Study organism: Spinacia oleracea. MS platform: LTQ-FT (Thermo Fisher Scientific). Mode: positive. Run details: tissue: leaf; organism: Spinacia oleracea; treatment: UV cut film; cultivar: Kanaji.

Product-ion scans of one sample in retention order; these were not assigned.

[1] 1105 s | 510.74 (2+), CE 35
| m/z | rel. int. |
|---|---|
| 438.35 | 100 |
| 452.33 | 73 |
| 461.37 | 44 |
| 487.88 | 18 |
| 424.20 | 11 |
| 429.89 | 7 |
| 424.80 | 4 |

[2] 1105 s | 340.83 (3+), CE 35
| m/z | rel. int. |
|---|---|
| 461.37 | 100 |
| 325.56 | 20 |
| 452.30 | 8 |
| 475.35 | 8 |
| 331.64 | 6 |
| 438.14 | 5 |
| 402.80 | 4 |

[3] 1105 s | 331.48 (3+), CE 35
| m/z | rel. int. |
|---|---|
| 461.20 | 100 |
| 316.32 | 43 |
| 447.32 | 39 |
| 461.82 | 37 |
| 322.32 | 25 |
| 475.12 | 24 |
| 315.69 | 24 |
| 306.35 | 17 |
| 396.74 | 17 |
| 424.10 | 14 |
| 437.99 | 13 |
| 475.73 | 10 |
| 452.95 | 6 |
| 402.62 | 5 |

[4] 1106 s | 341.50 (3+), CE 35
| m/z | rel. int. |
|---|---|
| 461.45 | 100 |
| 325.71 | 20 |
| 462.36 | 13 |
| 452.37 | 10 |
| 331.74 | 9 |
| 475.40 | 8 |
| 326.40 | 4 |
| 438.15 | 4 |

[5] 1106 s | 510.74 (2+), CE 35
| m/z | rel. int. |
|---|---|
| 438.35 | 100 |
| 452.35 | 68 |
| 461.35 | 41 |
| 487.88 | 16 |
| 424.20 | 8 |
| 429.93 | 8 |
| 496.92 | 4 |
| 424.82 | 4 |

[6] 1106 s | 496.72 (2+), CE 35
| m/z | rel. int. |
|---|---|
| 424.34 | 100 |
| 438.32 | 71 |
| 447.23 | 33 |
| 473.70 | 14 |
| 410.41 | 13 |
| 447.86 | 8 |
| 415.91 | 7 |
| 474.34 | 6 |
| 482.96 | 4 |

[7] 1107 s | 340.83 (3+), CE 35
| m/z | rel. int. |
|---|---|
| 461.36 | 100 |
| 325.63 | 19 |
| 452.33 | 10 |
| 475.38 | 10 |
| 438.36 | 10 |
| 331.64 | 6 |

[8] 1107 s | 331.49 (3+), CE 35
| m/z | rel. int. |
|---|---|
| 461.38 | 100 |
| 316.06 | 47 |
| 475.36 | 22 |
| 322.31 | 21 |
| 447.22 | 19 |
| 396.71 | 11 |
| 424.40 | 10 |
| 438.40 | 9 |
| 306.25 | 8 |
| 447.83 | 8 |
| 306.91 | 6 |
| 437.66 | 6 |
| 397.35 | 4 |
| 402.75 | 4 |

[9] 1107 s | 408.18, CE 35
| m/z | rel. int. |
|---|---|
| 279.12 | 100 |
| 262.05 | 58 |
| 162.18 | 22 |
| 333.13 | 13 |

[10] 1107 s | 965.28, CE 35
| m/z | rel. int. |
|---|---|
| 748.43 | 100 |
| 802.36 | 98 |
| 853.57 | 92 |
| 939.54 | 71 |
| 927.73 | 55 |
| 366.53 | 43 |
| 944.89 | 37 |
| 946.90 | 37 |
| 642.09 | 35 |
| 914.03 | 28 |
| 518.93 | 28 |
| 358.25 | 27 |
| 788.07 | 25 |
| 754.23 | 25 |

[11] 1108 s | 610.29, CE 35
| m/z | rel. int. |
|---|---|
| 397.22 | 100 |
| 448.17 | 99 |
| 398.26 | 25 |
| 449.28 | 23 |
| 577.23 | 23 |
| 195.23 | 19 |
| 365.22 | 14 |
| 436.12 | 13 |
| 368.19 | 12 |
| 236.18 | 10 |
| 578.30 | 8 |
| 366.28 | 5 |

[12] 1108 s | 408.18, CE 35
| m/z | rel. int. |
|---|---|
| 279.14 | 100 |
| 262.03 | 62 |
| 162.08 | 22 |
| 333.20 | 18 |

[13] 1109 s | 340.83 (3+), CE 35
| m/z | rel. int. |
|---|---|
| 461.34 | 100 |
| 325.53 | 23 |
| 452.34 | 10 |
| 475.38 | 7 |
| 331.63 | 7 |
| 438.22 | 5 |

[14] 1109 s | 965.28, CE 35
| m/z | rel. int. |
|---|---|
| 927.73 | 100 |
| 947.88 | 85 |
| 898.77 | 73 |
| 910.21 | 44 |
| 641.19 | 30 |
| 389.23 | 29 |
| 928.36 | 29 |
| 947.10 | 28 |
| 749.97 | 23 |
| 371.07 | 23 |
| 368.27 | 22 |
| 454.88 | 21 |
| 390.84 | 15 |
| 744.14 | 14 |

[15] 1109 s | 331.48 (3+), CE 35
| m/z | rel. int. |
|---|---|
| 461.45 | 100 |
| 316.34 | 23 |
| 447.20 | 23 |
| 315.73 | 20 |
| 322.28 | 19 |
| 475.10 | 15 |
| 438.32 | 10 |
| 424.20 | 9 |
| 396.72 | 9 |
| 306.25 | 8 |
| 475.74 | 6 |
| 447.86 | 5 |

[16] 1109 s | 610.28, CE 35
| m/z | rel. int. |
|---|---|
| 448.13 | 100 |
| 397.21 | 98 |
| 449.14 | 23 |
| 398.24 | 22 |
| 577.23 | 22 |
| 195.07 | 18 |
| 365.22 | 13 |
| 436.14 | 12 |
| 368.16 | 12 |
| 578.27 | 9 |
| 236.18 | 9 |
| 366.25 | 5 |
| 592.24 | 4 |

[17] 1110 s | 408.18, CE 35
| m/z | rel. int. |
|---|---|
| 279.10 | 100 |
| 262.01 | 56 |
| 162.10 | 21 |
| 333.18 | 16 |

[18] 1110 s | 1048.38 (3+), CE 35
| m/z | rel. int. |
|---|---|
| 1027.66 | 100 |
| 1018.01 | 50 |
| 1027.05 | 49 |
| 1021.49 | 38 |
| 1024.09 | 32 |
| 1435.70 | 30 |
| 993.97 | 26 |
| 1023.46 | 25 |
| 994.67 | 25 |
| 1378.16 | 21 |
| 1012.28 | 20 |
| 1436.73 | 20 |
| 1491.15 | 20 |
| 976.14 | 18 |

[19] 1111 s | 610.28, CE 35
| m/z | rel. int. |
|---|---|
| 448.17 | 100 |
| 397.22 | 95 |
| 398.20 | 26 |
| 577.18 | 22 |
| 449.19 | 21 |
| 195.19 | 18 |
| 365.22 | 14 |
| 436.32 | 11 |
| 368.11 | 10 |
| 236.22 | 9 |
| 578.29 | 8 |
| 366.19 | 6 |

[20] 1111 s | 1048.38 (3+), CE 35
| m/z | rel. int. |
|---|---|
| 1027.25 | 100 |
| 1023.61 | 41 |
| 1021.36 | 38 |
| 1011.88 | 38 |
| 1017.58 | 32 |
| 994.27 | 31 |
| 1436.01 | 24 |
| 979.23 | 21 |
| 963.89 | 19 |
| 1002.02 | 18 |
| 1459.87 | 16 |
| 1015.34 | 15 |
| 1435.41 | 15 |
| 987.87 | 15 |

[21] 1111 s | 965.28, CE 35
| m/z | rel. int. |
|---|---|
| 942.89 | 100 |
| 907.92 | 77 |
| 862.23 | 65 |
| 896.06 | 59 |
| 672.27 | 54 |
| 605.62 | 43 |
| 678.42 | 43 |
| 946.98 | 42 |
| 937.31 | 40 |
| 941.40 | 38 |
| 759.43 | 29 |
| 588.78 | 29 |
| 884.36 | 24 |
| 951.01 | 22 |

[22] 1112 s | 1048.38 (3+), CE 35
| m/z | rel. int. |
|---|---|
| 1027.10 | 100 |
| 1023.63 | 78 |
| 1017.94 | 78 |
| 1027.86 | 74 |
| 1021.26 | 58 |
| 1012.09 | 51 |
| 1490.98 | 45 |
| 1022.00 | 45 |
| 994.57 | 44 |
| 1029.85 | 38 |
| 1014.13 | 35 |
| 973.45 | 30 |
| 984.85 | 27 |
| 1000.62 | 27 |

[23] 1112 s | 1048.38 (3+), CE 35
| m/z | rel. int. |
|---|---|
| 1027.26 | 100 |
| 1017.68 | 50 |
| 1021.08 | 44 |
| 1023.68 | 36 |
| 1002.17 | 34 |
| 994.13 | 32 |
| 1490.68 | 32 |
| 1012.18 | 29 |
| 1435.57 | 25 |
| 988.31 | 23 |
| 969.17 | 21 |
| 1013.91 | 20 |
| 1008.48 | 19 |
| 1021.70 | 19 |

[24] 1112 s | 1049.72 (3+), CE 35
| m/z | rel. int. |
|---|---|
| 1027.68 | 100 |
| 1018.17 | 40 |
| 1023.94 | 40 |
| 1021.98 | 31 |
| 1028.64 | 23 |
| 1021.23 | 20 |
| 988.99 | 19 |
| 1011.92 | 17 |
| 1009.06 | 16 |
| 984.98 | 16 |
| 1015.67 | 16 |
| 1460.01 | 16 |
| 973.91 | 15 |
| 958.03 | 15 |

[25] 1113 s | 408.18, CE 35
| m/z | rel. int. |
|---|---|
| 279.08 | 100 |
| 262.07 | 52 |
| 162.06 | 20 |
| 333.23 | 17 |
| 261.31 | 8 |

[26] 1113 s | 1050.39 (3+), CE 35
| m/z | rel. int. |
|---|---|
| 1028.50 | 100 |
| 1024.76 | 47 |
| 1022.73 | 46 |
| 1019.14 | 38 |
| 1014.97 | 31 |
| 1022.06 | 30 |
| 1003.39 | 25 |
| 1437.64 | 23 |
| 995.17 | 23 |
| 1013.47 | 22 |
| 1012.35 | 22 |
| 1379.76 | 21 |
| 958.87 | 20 |
| 1018.52 | 20 |

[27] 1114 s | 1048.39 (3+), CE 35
| m/z | rel. int. |
|---|---|
| 1027.68 | 100 |
| 1018.02 | 65 |
| 1012.09 | 37 |
| 994.33 | 37 |
| 1027.03 | 34 |
| 1023.78 | 32 |
| 1019.50 | 27 |
| 1436.67 | 26 |
| 984.93 | 23 |
| 969.22 | 19 |
| 995.15 | 18 |
| 1030.57 | 17 |
| 954.07 | 17 |
| 1000.74 | 15 |

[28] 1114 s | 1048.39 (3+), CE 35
| m/z | rel. int. |
|---|---|
| 1027.21 | 100 |
| 1023.62 | 58 |
| 1017.65 | 42 |
| 1021.62 | 41 |
| 994.21 | 32 |
| 1012.21 | 29 |
| 1014.16 | 27 |
| 1490.79 | 24 |
| 1378.08 | 22 |
| 1008.52 | 22 |
| 987.92 | 20 |
| 1015.40 | 19 |
| 1459.65 | 17 |
| 1018.49 | 17 |

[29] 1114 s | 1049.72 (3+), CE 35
| m/z | rel. int. |
|---|---|
| 1028.46 | 100 |
| 1027.60 | 92 |
| 1018.84 | 63 |
| 1023.99 | 50 |
| 1018.03 | 46 |
| 1021.99 | 39 |
| 1014.63 | 39 |
| 1031.16 | 33 |
| 994.92 | 30 |
| 987.15 | 27 |
| 1003.10 | 27 |
| 1009.01 | 26 |
| 1013.02 | 23 |
| 989.32 | 23 |

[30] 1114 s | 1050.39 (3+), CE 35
| m/z | rel. int. |
|---|---|
| 1028.41 | 100 |
| 1024.53 | 43 |
| 1022.04 | 41 |
| 1018.48 | 36 |
| 995.29 | 34 |
| 1015.31 | 33 |
| 1019.32 | 28 |
| 1012.63 | 27 |
| 1022.78 | 24 |
| 1016.45 | 20 |
| 1461.39 | 19 |
| 1491.86 | 16 |
| 970.07 | 16 |
| 1437.69 | 16 |

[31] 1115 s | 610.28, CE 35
| m/z | rel. int. |
|---|---|
| 448.19 | 100 |
| 397.19 | 95 |
| 449.16 | 27 |
| 398.22 | 26 |
| 577.21 | 18 |
| 195.14 | 18 |
| 365.23 | 13 |
| 436.12 | 13 |
| 368.17 | 11 |
| 236.18 | 9 |
| 578.31 | 9 |
| 366.21 | 5 |

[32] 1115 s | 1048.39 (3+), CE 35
| m/z | rel. int. |
|---|---|
| 1027.27 | 100 |
| 1017.57 | 40 |
| 1021.82 | 33 |
| 994.76 | 29 |
| 1023.38 | 29 |
| 992.51 | 23 |
| 1002.49 | 23 |
| 1015.50 | 23 |
| 1014.14 | 23 |
| 1012.42 | 23 |
| 973.04 | 20 |
| 1000.55 | 19 |
| 1491.82 | 19 |
| 988.57 | 17 |

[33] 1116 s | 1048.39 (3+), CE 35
| m/z | rel. int. |
|---|---|
| 1027.19 | 100 |
| 1017.71 | 36 |
| 1021.36 | 36 |
| 1023.55 | 34 |
| 1014.20 | 31 |
| 1435.79 | 23 |
| 972.83 | 23 |
| 994.21 | 20 |
| 1015.36 | 20 |
| 1421.74 | 15 |
| 1000.82 | 13 |
| 1450.22 | 13 |
| 1012.31 | 13 |
| 1490.42 | 12 |

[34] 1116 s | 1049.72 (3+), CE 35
| m/z | rel. int. |
|---|---|
| 1027.72 | 100 |
| 1012.49 | 63 |
| 1024.63 | 49 |
| 1014.51 | 48 |
| 1021.63 | 45 |
| 1002.47 | 37 |
| 1018.07 | 33 |
| 1001.13 | 30 |
| 1437.28 | 30 |
| 1015.70 | 26 |
| 1436.12 | 26 |
| 1023.89 | 24 |
| 1022.94 | 23 |
| 1460.36 | 22 |

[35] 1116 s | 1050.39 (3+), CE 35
| m/z | rel. int. |
|---|---|
| 1028.34 | 100 |
| 1018.69 | 64 |
| 1024.36 | 46 |
| 1022.16 | 44 |
| 995.28 | 40 |
| 1015.86 | 26 |
| 1015.15 | 23 |
| 1022.92 | 22 |
| 1492.30 | 22 |
| 1437.59 | 21 |
| 993.64 | 20 |
| 1012.65 | 20 |
| 973.93 | 20 |
| 970.06 | 19 |

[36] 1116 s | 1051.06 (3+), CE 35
| m/z | rel. int. |
|---|---|
| 1029.14 | 100 |
| 1025.43 | 50 |
| 1019.88 | 43 |
| 996.15 | 31 |
| 1023.48 | 27 |
| 1019.07 | 22 |
| 1016.14 | 22 |
| 1493.63 | 21 |
| 1380.65 | 18 |
| 1003.86 | 18 |
| 986.92 | 18 |
| 1009.96 | 16 |
| 971.97 | 16 |
| 1013.70 | 15 |

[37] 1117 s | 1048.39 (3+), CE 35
| m/z | rel. int. |
|---|---|
| 1027.40 | 100 |
| 1018.06 | 59 |
| 1021.21 | 44 |
| 1008.19 | 39 |
| 1435.63 | 37 |
| 1028.39 | 35 |
| 1023.66 | 34 |
| 1000.74 | 33 |
| 1010.99 | 30 |
| 1022.00 | 29 |
| 1377.73 | 26 |
| 1374.96 | 25 |
| 994.53 | 25 |
| 963.89 | 25 |

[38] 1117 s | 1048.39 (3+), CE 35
| m/z | rel. int. |
|---|---|
| 1027.24 | 100 |
| 1021.22 | 53 |
| 1023.58 | 39 |
| 1014.33 | 26 |
| 1017.73 | 19 |
| 993.98 | 19 |
| 1436.02 | 19 |
| 985.61 | 17 |
| 1378.26 | 17 |
| 1008.53 | 16 |
| 993.14 | 15 |
| 1000.67 | 14 |
| 1325.82 | 12 |
| 1459.91 | 12 |

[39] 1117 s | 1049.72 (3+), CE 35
| m/z | rel. int. |
|---|---|
| 1028.14 | 100 |
| 1017.93 | 76 |
| 1027.43 | 69 |
| 1021.68 | 65 |
| 1024.46 | 47 |
| 1023.84 | 47 |
| 1436.31 | 36 |
| 1014.51 | 30 |
| 1491.59 | 30 |
| 1012.75 | 26 |
| 1018.80 | 24 |
| 967.67 | 24 |
| 1009.28 | 23 |
| 1000.81 | 23 |

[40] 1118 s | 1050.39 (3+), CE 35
| m/z | rel. int. |
|---|---|
| 1028.03 | 100 |
| 1018.69 | 79 |
| 1024.63 | 53 |
| 1022.12 | 47 |
| 1028.84 | 47 |
| 1015.18 | 40 |
| 1022.90 | 36 |
| 1016.03 | 32 |
| 1379.57 | 27 |
| 1007.65 | 27 |
| 1001.43 | 26 |
| 993.24 | 25 |
| 958.88 | 25 |
| 1461.91 | 25 |

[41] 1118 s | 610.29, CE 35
| m/z | rel. int. |
|---|---|
| 448.15 | 100 |
| 397.23 | 93 |
| 398.22 | 26 |
| 577.29 | 25 |
| 449.24 | 24 |
| 195.12 | 19 |
| 365.23 | 13 |
| 578.35 | 11 |
| 436.03 | 11 |
| 368.17 | 10 |
| 236.15 | 10 |
| 437.18 | 5 |
| 366.32 | 4 |

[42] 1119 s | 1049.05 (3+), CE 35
| m/z | rel. int. |
|---|---|
| 1027.69 | 100 |
| 1021.26 | 37 |
| 1023.63 | 34 |
| 1017.84 | 30 |
| 1014.28 | 29 |
| 1026.94 | 28 |
| 1491.29 | 25 |
| 994.26 | 25 |
| 1024.33 | 24 |
| 992.73 | 19 |
| 963.53 | 16 |
| 1435.63 | 15 |
| 1015.55 | 15 |
| 966.95 | 15 |

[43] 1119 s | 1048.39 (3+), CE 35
| m/z | rel. int. |
|---|---|
| 1027.24 | 100 |
| 1023.53 | 50 |
| 1017.91 | 37 |
| 988.17 | 26 |
| 1021.30 | 26 |
| 1435.99 | 23 |
| 1014.34 | 23 |
| 1024.49 | 23 |
| 1490.69 | 20 |
| 994.17 | 19 |
| 986.11 | 17 |
| 992.24 | 17 |
| 1011.43 | 16 |
| 985.01 | 15 |

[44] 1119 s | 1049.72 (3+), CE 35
| m/z | rel. int. |
|---|---|
| 1027.67 | 100 |
| 1023.93 | 37 |
| 1021.49 | 25 |
| 1018.13 | 25 |
| 1018.75 | 24 |
| 1015.08 | 22 |
| 1028.70 | 21 |
| 995.11 | 21 |
| 1022.34 | 19 |
| 1024.90 | 18 |
| 1012.24 | 17 |
| 992.94 | 16 |
| 1030.65 | 14 |
| 1000.93 | 14 |

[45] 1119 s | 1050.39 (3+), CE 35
| m/z | rel. int. |
|---|---|
| 1028.03 | 100 |
| 1022.15 | 87 |
| 1024.66 | 81 |
| 1028.84 | 80 |
| 1018.94 | 75 |
| 995.04 | 50 |
| 1492.16 | 40 |
| 1012.70 | 38 |
| 1025.70 | 33 |
| 1015.30 | 28 |
| 1003.55 | 25 |
| 1437.78 | 25 |
| 960.62 | 23 |
| 997.03 | 22 |

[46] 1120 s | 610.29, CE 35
| m/z | rel. int. |
|---|---|
| 397.18 | 100 |
| 448.16 | 97 |
| 577.23 | 22 |
| 398.31 | 21 |
| 449.18 | 21 |
| 195.09 | 17 |
| 365.21 | 15 |
| 436.15 | 13 |
| 368.20 | 10 |
| 236.11 | 8 |
| 578.30 | 7 |
| 366.25 | 5 |

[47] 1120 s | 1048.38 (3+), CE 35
| m/z | rel. int. |
|---|---|
| 1027.89 | 100 |
| 1014.97 | 90 |
| 1027.25 | 80 |
| 1000.66 | 57 |
| 1023.61 | 56 |
| 1021.54 | 55 |
| 1018.35 | 47 |
| 1017.67 | 46 |
| 1008.44 | 43 |
| 994.39 | 43 |
| 996.70 | 28 |
| 1491.21 | 28 |
| 1435.68 | 28 |
| 985.43 | 28 |

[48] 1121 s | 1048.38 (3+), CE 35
| m/z | rel. int. |
|---|---|
| 1027.53 | 100 |
| 1017.84 | 80 |
| 1023.55 | 49 |
| 1026.85 | 35 |
| 1021.17 | 31 |
| 994.16 | 27 |
| 1490.86 | 21 |
| 1000.66 | 18 |
| 1011.69 | 18 |
| 1378.20 | 18 |
| 1008.46 | 17 |
| 1002.27 | 17 |
| 988.38 | 16 |
| 965.44 | 12 |

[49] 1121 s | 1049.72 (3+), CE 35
| m/z | rel. int. |
|---|---|
| 1027.91 | 100 |
| 994.73 | 30 |
| 1018.48 | 29 |
| 1015.90 | 21 |
| 1021.60 | 18 |
| 1436.67 | 18 |
| 1012.92 | 17 |
| 1024.10 | 16 |
| 1014.89 | 16 |
| 1491.97 | 15 |
| 1025.11 | 15 |
| 1022.53 | 15 |
| 992.94 | 14 |
| 1009.10 | 13 |

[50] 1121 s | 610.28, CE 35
| m/z | rel. int. |
|---|---|
| 448.14 | 100 |
| 397.22 | 99 |
| 449.23 | 24 |
| 398.24 | 23 |
| 577.22 | 23 |
| 195.17 | 17 |
| 436.05 | 13 |
| 365.21 | 13 |
| 368.18 | 11 |
| 236.11 | 10 |
| 578.30 | 9 |
| 366.34 | 5 |

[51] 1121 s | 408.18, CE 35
| m/z | rel. int. |
|---|---|
| 279.06 | 100 |
| 262.04 | 44 |
| 162.00 | 19 |
| 333.22 | 8 |
| 260.15 | 4 |

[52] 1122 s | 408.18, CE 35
| m/z | rel. int. |
|---|---|
| 279.11 | 100 |
| 262.06 | 43 |
| 162.05 | 19 |
| 333.23 | 8 |

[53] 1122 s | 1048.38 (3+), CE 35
| m/z | rel. int. |
|---|---|
| 1027.71 | 100 |
| 1017.83 | 59 |
| 1021.30 | 53 |
| 1027.04 | 49 |
| 994.08 | 45 |
| 1008.67 | 33 |
| 1436.61 | 30 |
| 973.07 | 30 |
| 1014.57 | 29 |
| 1024.06 | 27 |
| 994.89 | 26 |
| 1435.52 | 25 |
| 1002.37 | 25 |
| 988.57 | 24 |

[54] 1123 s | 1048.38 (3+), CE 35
| m/z | rel. int. |
|---|---|
| 1027.17 | 100 |
| 1021.27 | 49 |
| 1023.58 | 44 |
| 1017.81 | 42 |
| 1490.69 | 32 |
| 1011.83 | 30 |
| 993.77 | 24 |
| 1014.02 | 21 |
| 1435.65 | 20 |
| 1378.20 | 19 |
| 1006.52 | 16 |
| 1015.74 | 16 |
| 1002.23 | 15 |
| 1008.17 | 14 |

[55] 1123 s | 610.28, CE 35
| m/z | rel. int. |
|---|---|
| 397.24 | 100 |
| 448.16 | 99 |
| 577.24 | 24 |
| 398.25 | 23 |
| 449.18 | 20 |
| 195.11 | 17 |
| 365.27 | 15 |
| 436.14 | 12 |
| 368.23 | 11 |
| 236.16 | 9 |
| 578.35 | 9 |
| 366.36 | 5 |

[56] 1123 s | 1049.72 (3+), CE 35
| m/z | rel. int. |
|---|---|
| 1027.65 | 100 |
| 1018.38 | 52 |
| 1024.03 | 30 |
| 1021.69 | 25 |
| 1012.45 | 21 |
| 1491.81 | 19 |
| 1028.59 | 19 |
| 994.41 | 17 |
| 1014.84 | 17 |
| 964.80 | 16 |
| 1022.86 | 15 |
| 985.98 | 14 |
| 1436.74 | 12 |
| 1002.40 | 12 |

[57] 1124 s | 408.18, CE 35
| m/z | rel. int. |
|---|---|
| 279.08 | 100 |
| 261.98 | 43 |
| 162.04 | 20 |
| 333.21 | 7 |

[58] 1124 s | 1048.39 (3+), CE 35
| m/z | rel. int. |
|---|---|
| 1027.63 | 100 |
| 1021.79 | 35 |
| 1018.28 | 32 |
| 1017.48 | 29 |
| 994.32 | 24 |
| 1014.88 | 24 |
| 1009.00 | 22 |
| 1023.59 | 21 |
| 1013.92 | 21 |
| 1491.66 | 19 |
| 1001.04 | 18 |
| 992.26 | 16 |
| 972.89 | 16 |
| 1459.42 | 14 |

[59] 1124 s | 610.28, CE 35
| m/z | rel. int. |
|---|---|
| 448.20 | 100 |
| 397.26 | 96 |
| 449.26 | 25 |
| 577.29 | 24 |
| 398.27 | 24 |
| 195.12 | 17 |
| 365.24 | 12 |
| 368.23 | 12 |
| 436.17 | 10 |
| 578.35 | 10 |
| 236.18 | 9 |
| 366.25 | 5 |

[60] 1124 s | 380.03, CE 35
| m/z | rel. int. |
|---|---|
| 312.02 | 100 |
| 311.14 | 37 |
| 310.00 | 9 |

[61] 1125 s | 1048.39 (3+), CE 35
| m/z | rel. int. |
|---|---|
| 1027.27 | 100 |
| 1017.64 | 51 |
| 1023.56 | 49 |
| 1021.31 | 40 |
| 1012.31 | 36 |
| 1377.93 | 33 |
| 957.50 | 25 |
| 1002.17 | 24 |
| 1490.57 | 23 |
| 985.25 | 21 |
| 1014.34 | 20 |
| 989.80 | 19 |
| 994.19 | 18 |
| 1435.74 | 18 |

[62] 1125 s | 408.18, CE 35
| m/z | rel. int. |
|---|---|
| 279.04 | 100 |
| 262.01 | 44 |
| 162.05 | 20 |
| 333.13 | 8 |

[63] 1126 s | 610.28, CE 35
| m/z | rel. int. |
|---|---|
| 448.18 | 100 |
| 397.18 | 100 |
| 449.16 | 26 |
| 577.22 | 25 |
| 398.22 | 23 |
| 195.09 | 18 |
| 436.11 | 13 |
| 365.16 | 13 |
| 368.24 | 11 |
| 236.11 | 10 |
| 578.32 | 8 |
| 366.29 | 5 |

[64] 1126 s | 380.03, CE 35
| m/z | rel. int. |
|---|---|
| 311.94 | 100 |
| 311.00 | 28 |
| 309.98 | 8 |

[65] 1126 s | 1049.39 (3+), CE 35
| m/z | rel. int. |
|---|---|
| 1027.62 | 100 |
| 1023.99 | 53 |
| 1021.53 | 35 |
| 1012.37 | 30 |
| 1017.93 | 29 |
| 1436.06 | 25 |
| 1491.68 | 24 |
| 995.07 | 23 |
| 1014.53 | 22 |
| 1008.93 | 22 |
| 991.99 | 21 |
| 989.03 | 18 |
| 1008.18 | 17 |
| 1015.78 | 16 |

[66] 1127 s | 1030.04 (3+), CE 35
| m/z | rel. int. |
|---|---|
| 1008.32 | 100 |
| 1002.90 | 65 |
| 1009.03 | 40 |
| 1001.95 | 35 |
| 996.64 | 35 |
| 1407.69 | 33 |
| 1462.09 | 31 |
| 1378.06 | 26 |
| 993.48 | 25 |
| 990.25 | 23 |
| 998.64 | 22 |
| 919.91 | 22 |
| 954.45 | 22 |
| 999.37 | 22 |

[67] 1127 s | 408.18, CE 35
| m/z | rel. int. |
|---|---|
| 279.09 | 100 |
| 262.03 | 39 |
| 162.05 | 20 |
| 333.15 | 10 |
| 260.14 | 9 |
| 261.30 | 9 |
| 259.16 | 4 |

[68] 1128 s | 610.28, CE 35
| m/z | rel. int. |
|---|---|
| 397.24 | 100 |
| 448.19 | 100 |
| 449.18 | 26 |
| 398.25 | 24 |
| 577.25 | 21 |
| 195.10 | 19 |
| 365.25 | 14 |
| 436.19 | 12 |
| 578.26 | 11 |
| 368.21 | 10 |
| 236.14 | 9 |
| 366.22 | 6 |

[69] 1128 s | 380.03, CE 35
| m/z | rel. int. |
|---|---|
| 311.98 | 100 |
| 311.20 | 44 |
| 310.11 | 11 |

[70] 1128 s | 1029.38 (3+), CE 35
| m/z | rel. int. |
|---|---|
| 1008.27 | 100 |
| 1462.11 | 36 |
| 1002.29 | 36 |
| 1407.09 | 24 |
| 974.95 | 21 |
| 998.93 | 20 |
| 993.18 | 19 |
| 948.13 | 18 |
| 969.12 | 17 |
| 972.79 | 16 |
| 953.86 | 15 |
| 996.62 | 15 |
| 1011.52 | 14 |
| 951.25 | 14 |

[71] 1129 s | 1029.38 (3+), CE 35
| m/z | rel. int. |
|---|---|
| 1008.81 | 100 |
| 1008.13 | 84 |
| 975.35 | 67 |
| 1463.24 | 32 |
| 954.16 | 31 |
| 1462.09 | 31 |
| 966.13 | 28 |
| 993.69 | 27 |
| 1407.22 | 24 |
| 992.16 | 23 |
| 1430.66 | 22 |
| 1002.79 | 22 |
| 969.03 | 21 |
| 999.11 | 20 |

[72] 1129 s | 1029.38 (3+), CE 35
| m/z | rel. int. |
|---|---|
| 1008.21 | 100 |
| 1002.41 | 76 |
| 975.01 | 30 |
| 1407.11 | 29 |
| 993.02 | 24 |
| 998.79 | 23 |
| 973.83 | 22 |
| 971.99 | 22 |
| 1006.01 | 20 |
| 945.59 | 19 |
| 1349.62 | 19 |
| 1431.13 | 17 |
| 969.21 | 17 |
| 951.20 | 17 |

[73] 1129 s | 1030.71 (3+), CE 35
| m/z | rel. int. |
|---|---|
| 1008.59 | 100 |
| 1009.29 | 67 |
| 1002.58 | 53 |
| 976.24 | 45 |
| 999.68 | 43 |
| 1462.72 | 39 |
| 975.35 | 36 |
| 1408.28 | 34 |
| 1003.70 | 33 |
| 996.99 | 31 |
| 1014.73 | 26 |
| 973.26 | 24 |
| 1378.79 | 24 |
| 987.85 | 22 |

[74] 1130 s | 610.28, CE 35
| m/z | rel. int. |
|---|---|
| 448.21 | 100 |
| 397.22 | 97 |
| 577.24 | 24 |
| 398.23 | 23 |
| 449.21 | 21 |
| 195.19 | 18 |
| 365.20 | 15 |
| 436.06 | 13 |
| 368.10 | 11 |
| 578.32 | 8 |
| 236.15 | 8 |
| 366.28 | 5 |
| 174.20 | 4 |

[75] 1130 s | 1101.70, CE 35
| m/z | rel. int. |
|---|---|
| 665.21 | 100 |
| 1083.51 | 28 |
| 647.36 | 24 |
| 485.19 | 24 |
| 1043.39 | 15 |
| 486.16 | 12 |
| 607.29 | 10 |
| 339.25 | 7 |
| 504.23 | 7 |
| 391.30 | 6 |
| 988.43 | 5 |
| 892.37 | 5 |
| 891.33 | 4 |
| 598.25 | 4 |

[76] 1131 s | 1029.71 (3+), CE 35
| m/z | rel. int. |
|---|---|
| 1008.31 | 100 |
| 974.99 | 39 |
| 1002.32 | 37 |
| 969.33 | 27 |
| 1407.60 | 21 |
| 954.16 | 19 |
| 999.11 | 18 |
| 975.71 | 18 |
| 1462.30 | 17 |
| 993.33 | 16 |
| 996.58 | 15 |
| 1430.83 | 14 |
| 1460.10 | 13 |
| 1005.79 | 12 |

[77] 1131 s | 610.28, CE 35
| m/z | rel. int. |
|---|---|
| 448.20 | 100 |
| 397.21 | 93 |
| 449.21 | 25 |
| 398.17 | 22 |
| 577.23 | 22 |
| 195.15 | 14 |
| 365.19 | 14 |
| 436.09 | 12 |
| 368.12 | 11 |
| 236.16 | 8 |
| 578.32 | 8 |
| 366.21 | 4 |

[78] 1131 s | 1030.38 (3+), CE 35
| m/z | rel. int. |
|---|---|
| 1008.43 | 100 |
| 1003.29 | 91 |
| 1002.37 | 76 |
| 1009.11 | 72 |
| 975.85 | 70 |
| 1407.54 | 66 |
| 1462.54 | 58 |
| 975.14 | 48 |
| 1000.31 | 42 |
| 999.29 | 42 |
| 970.35 | 37 |
| 954.76 | 34 |
| 982.31 | 33 |
| 1463.55 | 31 |

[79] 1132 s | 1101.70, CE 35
| m/z | rel. int. |
|---|---|
| 665.21 | 100 |
| 647.21 | 32 |
| 1083.51 | 24 |
| 1043.30 | 19 |
| 485.24 | 16 |
| 607.36 | 10 |
| 486.15 | 10 |
| 892.41 | 7 |
| 339.17 | 7 |
| 891.44 | 4 |

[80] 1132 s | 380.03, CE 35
| m/z | rel. int. |
|---|---|
| 311.95 | 100 |
| 311.08 | 28 |
| 310.06 | 8 |

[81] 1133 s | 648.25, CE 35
| m/z | rel. int. |
|---|---|
| 567.98 | 100 |
| 406.14 | 99 |
| 617.55 | 80 |
| 302.03 | 54 |
| 551.58 | 52 |
| 558.48 | 47 |
| 226.89 | 45 |
| 611.37 | 43 |
| 370.21 | 41 |
| 403.18 | 40 |
| 209.16 | 39 |
| 470.90 | 36 |
| 630.55 | 35 |
| 435.01 | 30 |

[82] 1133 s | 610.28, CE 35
| m/z | rel. int. |
|---|---|
| 448.20 | 100 |
| 397.22 | 97 |
| 577.27 | 25 |
| 398.28 | 22 |
| 449.23 | 21 |
| 195.11 | 18 |
| 365.20 | 14 |
| 436.08 | 12 |
| 368.19 | 12 |
| 236.16 | 9 |
| 578.30 | 9 |
| 366.23 | 6 |

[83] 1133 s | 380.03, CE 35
| m/z | rel. int. |
|---|---|
| 311.95 | 100 |
| 311.10 | 40 |
| 309.96 | 10 |

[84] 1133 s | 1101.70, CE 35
| m/z | rel. int. |
|---|---|
| 665.29 | 100 |
| 647.33 | 29 |
| 1083.57 | 28 |
| 485.25 | 18 |
| 1043.26 | 16 |
| 607.32 | 10 |
| 892.34 | 7 |
| 339.24 | 7 |
| 486.23 | 6 |
| 514.15 | 5 |
| 504.18 | 5 |
| 391.28 | 5 |

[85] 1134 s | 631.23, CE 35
| m/z | rel. int. |
|---|---|
| 555.30 | 100 |
| 534.42 | 57 |
| 568.76 | 57 |
| 515.32 | 46 |
| 613.27 | 41 |
| 587.25 | 38 |
| 524.32 | 37 |
| 307.08 | 34 |
| 329.37 | 28 |
| 518.81 | 27 |
| 543.31 | 27 |
| 582.86 | 16 |
| 450.22 | 16 |
| 351.22 | 15 |

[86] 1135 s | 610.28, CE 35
| m/z | rel. int. |
|---|---|
| 397.18 | 100 |
| 448.18 | 96 |
| 398.21 | 24 |
| 577.20 | 22 |
| 449.22 | 22 |
| 195.10 | 20 |
| 365.22 | 14 |
| 368.16 | 12 |
| 578.29 | 10 |
| 236.24 | 10 |
| 436.19 | 10 |
| 366.23 | 6 |
| 174.16 | 4 |

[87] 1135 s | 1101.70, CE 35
| m/z | rel. int. |
|---|---|
| 665.25 | 100 |
| 647.18 | 24 |
| 1083.46 | 24 |
| 1043.30 | 23 |
| 485.24 | 16 |
| 607.26 | 12 |
| 486.15 | 8 |
| 339.21 | 6 |
| 504.25 | 6 |
| 892.29 | 5 |

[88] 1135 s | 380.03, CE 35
| m/z | rel. int. |
|---|---|
| 312.00 | 100 |
| 311.15 | 47 |
| 310.06 | 11 |

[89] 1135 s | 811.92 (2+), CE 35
| m/z | rel. int. |
|---|---|
| 736.98 | 100 |
| 680.20 | 53 |
| 680.96 | 27 |
| 723.01 | 21 |
| 1165.50 | 19 |
| 666.19 | 16 |
| 1164.56 | 11 |
| 666.98 | 10 |
| 788.30 | 9 |
| 737.91 | 9 |
| 788.96 | 9 |
| 1222.57 | 9 |
| 1066.44 | 8 |
| 1166.50 | 8 |

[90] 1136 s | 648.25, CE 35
| m/z | rel. int. |
|---|---|
| 630.27 | 100 |
| 584.39 | 86 |
| 562.98 | 64 |
| 568.15 | 62 |
| 593.25 | 57 |
| 382.02 | 52 |
| 495.99 | 52 |
| 227.22 | 49 |
| 259.23 | 49 |
| 436.66 | 47 |
| 513.02 | 37 |
| 481.83 | 37 |
| 451.12 | 37 |
| 612.21 | 36 |

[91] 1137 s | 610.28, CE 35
| m/z | rel. int. |
|---|---|
| 448.19 | 100 |
| 397.17 | 100 |
| 398.19 | 26 |
| 577.22 | 23 |
| 449.25 | 20 |
| 195.09 | 19 |
| 365.18 | 13 |
| 436.19 | 13 |
| 368.14 | 12 |
| 236.20 | 9 |
| 578.23 | 8 |
| 366.18 | 6 |
